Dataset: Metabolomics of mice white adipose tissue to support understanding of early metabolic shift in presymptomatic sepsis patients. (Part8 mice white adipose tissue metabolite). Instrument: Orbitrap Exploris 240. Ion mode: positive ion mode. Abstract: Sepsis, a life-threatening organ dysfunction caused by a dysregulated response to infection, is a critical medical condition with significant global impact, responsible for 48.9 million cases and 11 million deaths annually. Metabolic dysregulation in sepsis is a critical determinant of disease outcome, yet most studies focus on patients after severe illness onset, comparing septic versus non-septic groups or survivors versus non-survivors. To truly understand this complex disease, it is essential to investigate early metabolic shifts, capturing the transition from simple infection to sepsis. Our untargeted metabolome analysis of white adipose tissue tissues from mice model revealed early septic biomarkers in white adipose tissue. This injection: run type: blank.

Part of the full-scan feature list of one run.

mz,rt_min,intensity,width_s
70.065,9.97,7.2e4,22
659.481,9.97,6.6e4,7
129.091,9.97,5.9e4,6
242.284,9.97,5.8e4,3
526.395,9.98,1.3e5,3
193.122,9.98,8.7e4,238
99.080,9.98,8.1e4,56
89.071,9.98,7.3e4,16
144.066,9.98,7.1e4,26
556.442,9.98,6.7e4,12
700.261,9.98,5.9e4,9
480.157,9.99,4.3e5,4
445.120,9.99,4.0e5,4
297.083,9.99,3.5e5,4
223.064,9.99,2.5e5,4
446.121,9.99,1.9e5,3
167.055,9.99,1.7e5,4
482.369,9.99,1.4e5,3
438.343,9.99,9.1e4,3
270.279,9.99,8.3e4,3
139.075,9.99,7.7e4,19
361.222,9.99,7.0e4,31
499.816,9.99,6.8e4,7
153.127,9.99,6.1e4,5
288.290,9.99,5.4e4,5
719.703,9.99,5.0e4,5
197.117,10.00,6.5e4,36
215.164,10.00,6.2e4,5
261.242,10.02,7.3e4,5
394.352,10.03,5.4e4,5
114.055,10.03,5.3e4,5
400.342,10.04,1.3e5,4
491.309,10.04,9.7e4,24
89.964,10.04,7.1e4,29
185.154,10.04,6.6e4,9
192.008,10.04,6.5e4,7
294.240,10.05,3.0e5,5
367.251,10.05,2.2e5,4
358.241,10.05,1.7e5,5
491.374,10.05,1.1e5,5
289.274,10.05,9.0e4,22
135.117,10.05,8.8e4,76
359.243,10.05,8.7e4,85
237.148,10.05,6.5e4,11
206.988,10.05,6.0e4,5
353.230,10.06,3.5e5,9
348.275,10.06,8.8e4,8
85.101,10.06,6.8e4,28
148.097,10.06,5.1e4,5
398.233,10.07,9.8e4,3
691.351,10.07,7.0e4,5
267.231,10.07,6.7e4,15
199.126,10.07,6.0e4,7
123.055,10.07,5.7e4,6
469.296,10.08,9.2e4,12
354.270,10.08,8.6e4,57
619.528,10.08,7.1e4,24
207.174,10.08,6.6e4,13
119.086,10.08,5.8e4,9
230.183,10.08,5.4e4,5
129.048,10.09,6.8e4,9
331.889,10.09,6.3e4,7
152.969,10.09,5.4e4,7
103.050,10.10,7.6e4,13
609.881,10.10,5.5e4,4
336.311,10.10,5.1e4,5
549.416,10.11,2.2e5,18
535.335,10.11,9.3e4,84
479.371,10.11,9.3e4,19
285.298,10.11,7.4e4,16
323.916,10.11,7.2e4,17
301.237,10.11,7.2e4,3
326.147,10.11,6.9e4,17
133.960,10.11,6.8e4,9
445.288,10.11,6.7e4,5
219.138,10.11,5.2e4,5
177.956,10.13,5.8e4,5
332.291,10.13,5.2e4,9
360.362,10.14,1.6e5,5
309.240,10.14,1.3e5,41
135.102,10.14,5.5e4,12
549.918,10.15,1.5e5,15
239.200,10.15,6.7e4,9
221.190,10.15,5.7e4,7
513.416,10.15,5.6e4,9
250.214,10.16,1.7e5,3
285.206,10.16,5.7e4,5
376.819,10.16,5.0e4,9
385.136,10.17,7.3e4,10
719.703,10.17,7.1e4,9
469.361,10.17,6.0e4,4
150.112,10.17,5.9e4,3
608.385,10.17,5.7e4,3
319.284,10.18,8.2e4,18
507.793,10.18,8.0e4,36
213.160,10.18,6.7e4,16
628.382,10.18,6.0e4,6
434.852,10.19,6.9e4,5
125.032,10.19,6.9e4,39
184.133,10.19,6.4e4,7
321.240,10.20,1.4e5,11
535.837,10.20,7.9e4,4
347.125,10.20,5.8e4,11
150.027,10.21,1.0e5,86
158.097,10.21,9.0e4,50
187.096,10.21,7.8e4,14
313.178,10.21,7.5e4,13
257.247,10.21,6.3e4,7
87.086,10.21,5.9e4,3
278.246,10.21,5.1e4,6
281.247,10.22,1.4e5,128
586.453,10.22,8.4e4,3
601.374,10.22,7.7e4,9
511.327,10.22,7.3e4,8
168.102,10.22,6.0e4,13
180.102,10.22,5.9e4,7
115.039,10.24,1.4e5,10
387.322,10.24,1.1e5,4
315.134,10.24,8.7e4,72
542.426,10.24,8.6e4,3
397.272,10.24,7.3e4,16
521.773,10.24,6.1e4,4
498.400,10.25,9.5e4,3
283.225,10.25,7.2e4,10
369.384,10.25,6.8e4,6
278.269,10.26,8.3e4,3
400.273,10.26,8.0e4,4
103.050,10.26,6.3e4,19
320.316,10.27,2.2e5,5
383.246,10.27,1.1e5,3
249.206,10.27,8.4e4,63
172.170,10.27,7.2e4,32
303.289,10.28,2.0e5,5
311.294,10.28,1.5e5,7
244.191,10.28,9.7e4,84
481.817,10.28,7.6e4,3
106.086,10.28,7.4e4,16
380.301,10.28,6.6e4,21
142.123,10.28,5.5e4,11
632.277,10.28,5.3e4,10
385.154,10.29,3.8e5,4
305.269,10.29,1.7e5,4
394.214,10.29,1.6e5,4
527.904,10.29,1.0e5,23
410.348,10.29,1.0e5,3
281.210,10.29,8.9e4,7
131.070,10.29,8.6e4,42
322.295,10.29,7.7e4,3
366.322,10.29,7.4e4,3
254.248,10.29,6.9e4,4
97.101,10.29,6.7e4,19
343.296,10.29,6.7e4,26
152.969,10.29,5.9e4,19
454.767,10.29,5.8e4,13
283.263,10.30,4.0e5,83
760.464,10.30,1.1e5,16
153.127,10.30,6.5e4,12
129.048,10.30,6.5e4,9
67.054,10.31,6.9e4,19
571.429,10.31,6.8e4,12
278.247,10.31,6.7e4,15
527.403,10.32,1.7e5,19
422.311,10.32,7.8e4,36
127.075,10.32,7.5e4,49
154.123,10.32,7.4e4,12
152.107,10.32,7.0e4,6
300.290,10.32,7.0e4,34
160.982,10.32,5.1e4,6
557.348,10.33,7.5e4,11
143.107,10.33,7.4e4,16
619.527,10.33,7.1e4,3
284.267,10.33,6.5e4,5
155.047,10.33,5.7e4,5
123.055,10.33,5.5e4,7
399.272,10.34,8.7e4,6
326.147,10.34,6.4e4,15
135.969,10.34,5.3e4,6
518.812,10.36,8.6e4,24
89.085,10.36,7.4e4,22
448.350,10.36,6.6e4,18
513.417,10.36,5.7e4,5
295.226,10.36,5.1e4,5
543.842,10.37,9.9e4,41
716.437,10.38,7.4e4,21
647.559,10.38,7.2e4,8
631.894,10.38,6.3e4,4
369.384,10.38,6.1e4,9
299.014,10.38,6.1e4,7
522.753,10.38,5.7e4,11
213.185,10.39,8.1e4,31
175.096,10.39,5.7e4,3
481.817,10.39,5.4e4,3
758.569,10.40,1.1e5,16
99.044,10.40,1.0e5,84
199.133,10.40,6.3e4,5
257.248,10.40,6.3e4,7
241.180,10.40,5.6e4,6
190.988,10.41,8.2e4,51
158.962,10.41,7.7e4,13
192.008,10.41,7.1e4,24
144.066,10.41,7.0e4,22
267.231,10.41,5.7e4,7
153.127,10.41,5.3e4,3
115.039,10.42,1.4e5,12
89.071,10.42,9.2e4,16
521.829,10.42,8.6e4,10
284.267,10.42,7.8e4,13
397.272,10.42,6.9e4,20
103.075,10.42,6.3e4,26
304.942,10.42,6.0e4,9
467.301,10.42,5.2e4,5
463.342,10.43,9.3e4,7
431.777,10.43,6.0e4,4
269.137,10.43,5.9e4,3
85.101,10.44,5.8e4,9
441.330,10.45,1.1e5,4
323.916,10.45,6.7e4,30
365.303,10.45,6.4e4,3
449.254,10.47,3.9e5,5
347.316,10.47,2.3e5,5
243.195,10.47,7.9e4,20
199.126,10.47,6.9e4,20
549.507,10.47,5.7e4,6
444.299,10.48,4.0e5,5
487.211,10.48,2.7e5,5
403.128,10.48,1.9e5,4
355.070,10.48,8.3e4,3
394.352,10.48,6.7e4,4
776.573,10.49,9.4e4,10
609.881,10.49,6.7e4,14
225.185,10.49,6.3e4,3
143.107,10.49,6.1e4,8
489.314,10.49,6.0e4,7
557.348,10.50,9.2e4,22
415.211,10.50,8.0e4,76
343.296,10.50,6.5e4,7
163.075,10.51,7.9e4,55
733.551,10.51,6.3e4,3
285.206,10.51,6.1e4,7
218.211,10.51,5.4e4,6
228.232,10.52,4.2e5,7
513.322,10.52,9.6e4,20
315.253,10.52,7.4e4,7
350.947,10.52,7.2e4,22
160.982,10.52,6.2e4,5
67.054,10.52,5.9e4,5
455.288,10.52,5.7e4,3
314.268,10.53,1.6e5,4
514.789,10.53,7.8e4,5
365.303,10.53,6.3e4,3
688.521,10.54,2.3e5,9
84.044,10.54,7.4e4,63
467.875,10.54,7.1e4,27
203.107,10.54,5.6e4,5
526.432,10.55,8.3e4,28
253.143,10.55,8.1e4,49
265.253,10.55,6.5e4,10
89.964,10.55,6.3e4,9
672.411,10.55,6.1e4,12
644.494,10.56,3.7e5,6
335.279,10.56,6.8e4,4
347.125,10.56,6.7e4,9
279.232,10.57,1.5e5,8
479.371,10.57,8.8e4,42
469.296,10.57,8.5e4,12
261.221,10.57,7.1e4,4
103.050,10.57,6.9e4,15
187.096,10.57,5.7e4,12
281.912,10.59,8.7e4,56
119.086,10.59,7.9e4,24
139.075,10.59,7.4e4,53
454.767,10.59,6.8e4,11
313.310,10.59,6.1e4,5
579.362,10.60,8.1e4,14
197.154,10.60,7.2e4,14
394.352,10.60,6.0e4,4
313.178,10.60,5.8e4,5
515.263,10.61,3.9e5,5
493.281,10.61,3.8e5,5
250.086,10.61,3.0e5,4
362.211,10.61,1.7e5,5
760.464,10.61,1.2e5,15
631.393,10.61,1.1e5,22
230.890,10.61,7.5e4,18
532.710,10.61,7.5e4,17
564.359,10.61,7.3e4,47
244.227,10.61,6.7e4,31
380.301,10.61,6.6e4,3
434.852,10.61,6.0e4,5
199.126,10.61,5.8e4,5
241.216,10.62,1.9e5,6
531.236,10.62,1.5e5,4
391.342,10.62,1.4e5,4
384.193,10.62,1.3e5,4
463.343,10.62,9.3e4,5
237.221,10.62,9.2e4,40
143.070,10.62,7.7e4,25
246.178,10.62,7.0e4,22
331.889,10.62,6.2e4,9
628.383,10.62,5.8e4,5
229.143,10.62,5.6e4,9
441.330,10.63,1.1e5,5
572.454,10.63,1.0e5,3
207.159,10.63,7.6e4,11
67.054,10.63,7.5e4,5
469.329,10.63,7.2e4,12
619.527,10.63,6.4e4,17
495.224,10.63,6.3e4,13
150.112,10.63,6.1e4,14
295.227,10.63,6.0e4,4
189.112,10.64,1.3e5,14
135.080,10.64,9.9e4,7
399.347,10.64,7.0e4,7
188.128,10.65,2.7e5,5
505.390,10.65,1.4e5,20
341.209,10.65,1.2e5,4
187.133,10.65,1.2e5,7
142.123,10.65,9.5e4,7
137.096,10.65,9.1e4,96
352.246,10.65,9.0e4,3
111.080,10.65,8.1e4,66
268.227,10.65,7.1e4,55
184.133,10.65,6.1e4,9
173.117,10.66,2.2e5,8
771.476,10.66,9.8e4,4
363.311,10.66,8.4e4,7
97.101,10.66,7.7e4,12
193.159,10.66,5.4e4,4
521.773,10.67,6.3e4,14
749.463,10.68,1.3e5,7
776.573,10.68,9.9e4,4
733.550,10.68,7.5e4,5
233.175,10.68,6.2e4,12
192.008,10.68,6.1e4,10
287.149,10.70,8.0e4,45
125.032,10.70,7.7e4,15
318.264,10.70,7.4e4,9
85.101,10.70,7.3e4,5
727.451,10.71,2.7e5,4
98.079,10.71,8.1e4,66
593.442,10.71,6.3e4,6
261.221,10.72,2.0e5,6
732.547,10.72,1.9e5,5
225.185,10.72,8.1e4,13
481.817,10.72,7.8e4,6
257.248,10.72,7.5e4,14
185.154,10.72,7.5e4,29
514.790,10.72,6.5e4,11
705.437,10.73,2.7e5,6
401.337,10.73,1.8e5,5
559.289,10.73,1.4e5,5
689.525,10.73,9.9e4,9
385.136,10.73,9.4e4,15
716.437,10.73,8.2e4,12
300.290,10.73,7.0e4,13
158.962,10.73,6.9e4,5
152.969,10.73,5.7e4,3
457.350,10.74,1.5e5,5
518.813,10.74,7.8e4,26
514.376,10.74,7.4e4,3
88.022,10.74,7.1e4,5
70.065,10.74,6.7e4,26
664.662,10.75,5.6e4,5
645.498,10.76,1.1e5,4
87.085,10.76,1.1e5,28
336.311,10.76,8.3e4,13
347.125,10.76,7.5e4,8
469.295,10.76,7.2e4,5
168.102,10.76,6.9e4,14
119.086,10.76,6.2e4,9
683.424,10.77,4.1e5,5
601.471,10.77,1.4e5,6
113.096,10.77,8.3e4,117
326.147,10.77,6.9e4,18
197.154,10.77,6.9e4,10
198.185,10.77,6.0e4,7
470.351,10.77,5.8e4,5
483.377,10.78,1.1e5,15
106.086,10.78,6.5e4,10
129.048,10.78,5.9e4,5
467.875,10.79,7.5e4,24
144.066,10.79,6.9e4,15
88.087,10.79,5.6e4,6
369.428,10.80,1.0e5,68
529.383,10.80,8.6e4,3
481.817,10.80,7.1e4,12
153.127,10.80,7.1e4,9
215.126,10.80,6.2e4,4
163.075,10.82,7.5e4,30
123.055,10.82,7.1e4,9
177.956,10.82,6.9e4,13
265.252,10.82,6.7e4,11
513.418,10.83,1.8e5,11
199.126,10.83,8.2e4,11
136.990,10.83,7.6e4,11
291.195,10.83,7.5e4,13
183.174,10.83,6.7e4,7
199.133,10.83,6.7e4,25
619.528,10.83,5.8e4,7
804.490,10.84,6.7e4,14
